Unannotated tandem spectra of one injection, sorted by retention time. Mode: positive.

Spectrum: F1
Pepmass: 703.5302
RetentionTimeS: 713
mz_values: [101.045, 149.108, 161.111, 193.174, 201.149, 203.159, 279.108, 293.119, 319.180, 321.162, 335.174, 336.177, 336.311, 337.174, 337.318, 349.191, 400.317, 700.544, 701.377, 701.517, 703.530]
intensity_values: [3, 3, 3, 2, 3, 2, 3, 3, 5, 3, 100, 18, 3, 2, 2, 4, 4, 9, 2, 8, 80]

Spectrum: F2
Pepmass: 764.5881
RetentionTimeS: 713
mz_values: [226.936, 319.253, 358.289, 391.326, 405.204, 416.310, 480.306, 481.313, 482.310, 628.558, 629.566, 630.514, 630.547, 642.582, 700.586, 701.590, 703.554, 761.355, 761.548, 761.617, 762.583, 764.586]
intensity_values: [2, 2, 2, 2, 2, 13, 16, 5, 3, 4, 2, 2, 2, 4, 22, 12, 2, 3, 4, 4, 4, 100]

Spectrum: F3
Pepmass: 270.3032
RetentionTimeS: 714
mz_values: [83.057, 148.064, 184.186, 186.204, 226.238, 227.236, 268.252, 270.303]
intensity_values: [3, 3, 5, 45, 22, 4, 5, 100]

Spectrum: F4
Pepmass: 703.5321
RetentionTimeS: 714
mz_values: [97.075, 125.107, 149.112, 159.094, 161.108, 177.144, 210.169, 217.181, 255.196, 292.143, 293.125, 293.201, 301.280, 303.150, 317.167, 321.160, 333.168, 335.174, 336.178, 336.319, 337.320, 349.187, 355.052, 357.204, 359.286, 365.124, 383.359, 387.200, 400.319, 409.376, 551.322, 700.537, 700.629, 701.395, 701.511, 703.529]
intensity_values: [6, 4, 5, 6, 4, 3, 8, 4, 4, 3, 25, 5, 3, 3, 7, 9, 3, 92, 24, 20, 5, 15, 5, 4, 4, 3, 5, 4, 10, 4, 4, 10, 3, 3, 41, 100]

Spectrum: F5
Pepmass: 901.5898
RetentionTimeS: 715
mz_values: [97.074, 226.934, 349.187, 515.244, 516.249, 531.240, 532.234, 559.235, 560.242, 562.248, 563.265, 564.282, 565.265, 575.255, 590.245, 591.261, 592.263, 593.271, 607.249, 622.278, 623.288, 624.286, 625.284, 626.285, 627.239, 869.563, 870.574, 871.578, 899.710, 901.596]
intensity_values: [2, 2, 2, 4, 2, 11, 4, 13, 8, 2, 15, 8, 3, 2, 5, 100, 38, 6, 5, 13, 58, 26, 5, 2, 2, 17, 7, 5, 5, 53]

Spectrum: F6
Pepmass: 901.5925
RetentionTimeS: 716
mz_values: [515.242, 516.244, 531.240, 532.255, 559.236, 560.242, 563.263, 564.272, 573.254, 590.255, 591.262, 592.264, 593.265, 607.263, 622.280, 623.286, 624.292, 625.284, 869.562, 870.570, 871.562, 899.700, 901.592]
intensity_values: [4, 2, 9, 3, 7, 5, 17, 9, 3, 3, 100, 39, 8, 3, 17, 53, 26, 5, 13, 13, 5, 5, 48]

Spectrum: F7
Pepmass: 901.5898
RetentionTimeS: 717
mz_values: [531.239, 532.239, 559.235, 560.238, 563.261, 564.267, 590.255, 591.261, 592.264, 593.263, 622.280, 623.287, 624.288, 625.282, 869.567, 870.565, 871.588, 901.591]
intensity_values: [10, 2, 11, 3, 19, 9, 2, 100, 42, 11, 16, 46, 18, 3, 13, 9, 2, 53]

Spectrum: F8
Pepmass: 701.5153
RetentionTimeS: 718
mz_values: [226.936, 293.125, 294.128, 317.162, 321.156, 335.172, 336.318, 349.189, 699.537, 701.514]
intensity_values: [2, 98, 15, 4, 8, 4, 5, 3, 7, 100]

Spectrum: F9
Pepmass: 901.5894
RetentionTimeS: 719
mz_values: [531.234, 532.242, 558.226, 559.235, 560.234, 563.266, 564.272, 575.262, 590.259, 591.259, 592.265, 593.265, 622.280, 623.286, 624.292, 625.289, 869.563, 870.564, 871.572, 901.586]
intensity_values: [8, 6, 2, 9, 3, 19, 4, 3, 3, 100, 30, 9, 16, 46, 19, 2, 14, 9, 3, 37]

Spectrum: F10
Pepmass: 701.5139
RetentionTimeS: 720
mz_values: [293.125, 294.128, 295.130, 317.160, 701.513]
intensity_values: [100, 16, 2, 2, 82]

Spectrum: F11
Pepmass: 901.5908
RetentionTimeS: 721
mz_values: [515.235, 531.238, 532.234, 541.231, 559.228, 560.229, 563.264, 564.270, 590.250, 591.259, 592.266, 593.270, 594.270, 622.277, 623.286, 624.293, 625.283, 627.232, 701.511, 843.595, 869.558, 870.574, 871.577, 897.702, 898.721, 899.761, 901.584]
intensity_values: [4, 10, 4, 3, 14, 4, 14, 12, 3, 100, 39, 9, 2, 10, 52, 17, 4, 2, 3, 2, 15, 12, 4, 2, 3, 3, 34]

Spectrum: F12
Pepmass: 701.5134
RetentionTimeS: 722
mz_values: [293.125, 294.128, 701.513]
intensity_values: [100, 15, 88]

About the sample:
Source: Sarcophyton glaucum
Mass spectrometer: maXis
Preparation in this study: Dried coral extracted with dichloromethane-methanol (1:1); reverse phase C18 LC, ESI positive, maXis QTOF; technical replicates and duplicate injections; internal standard added.
Extract: dichloromethane-methanol (1:1)
Strain: S. glaucum clade F
Latitude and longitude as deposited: 7.21 N, 134.38 E
Setting: Neco Channel
Method: C18 reverse phase, ESI positive, maXis
Material: soft coral crude extract
Data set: Sarcophyton coral samples from Palau
